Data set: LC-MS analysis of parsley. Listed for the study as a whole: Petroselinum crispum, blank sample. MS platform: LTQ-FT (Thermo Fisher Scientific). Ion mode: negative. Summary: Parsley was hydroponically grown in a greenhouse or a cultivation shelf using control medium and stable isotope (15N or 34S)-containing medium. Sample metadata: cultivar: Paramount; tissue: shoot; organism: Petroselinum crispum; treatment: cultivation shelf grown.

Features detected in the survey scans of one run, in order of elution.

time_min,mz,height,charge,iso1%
95.25,754.3986,1.0e4,-,-
95.31,713.4108,2.3e4,1,38
95.39,843.3366,1.4e4,-,-
95.46,585.3062,1.2e5,1,36
95.46,701.4096,1.1e4,1,33
95.58,853.4796,2.0e4,1,56
95.68,663.4261,1.3e5,1,44
95.95,487.3421,1.2e4,1,41
96.02,917.5100,1.2e4,1,43
96.08,969.5411,1.1e4,1,61
96.14,679.4078,4.9e4,-,-
96.14,725.4109,3.6e4,1,45
96.14,823.4807,2.1e4,-,-
96.14,407.2828,1.4e4,-,-
96.14,687.3952,1.2e4,1,34
96.20,843.3392,9.6e3,-,-
96.36,527.3219,8.5e4,1,31
96.36,517.2932,1.9e4,1,31
96.56,781.4382,1.2e4,1,38
96.56,699.3951,1.1e4,-,-
96.66,326.2249,2.6e4,1,24
96.66,489.3579,2.4e4,1,33
96.76,737.4071,5.2e4,1,44
96.76,799.4999,2.9e4,1,54
96.99,1011.5531,1.3e4,1,58
97.17,845.4832,1.0e5,1,55
97.17,883.4362,9.8e3,-,-
97.34,921.5363,2.9e4,1,67
97.34,271.2277,2.9e4,1,21
97.34,595.2883,1.8e4,1,28
97.34,695.4136,1.1e4,1,43
97.64,823.4830,5.8e4,-,-
97.64,824.4696,2.2e4,1,31
97.74,845.4825,9.9e4,1,51
97.74,801.3687,3.5e4,1,45
97.74,847.3911,2.8e4,1,38
97.74,883.4376,9.7e3,-,-
97.99,824.5593,1.2e4,-,-
98.33,649.3806,1.3e4,1,33
98.47,683.3655,2.6e4,1,39
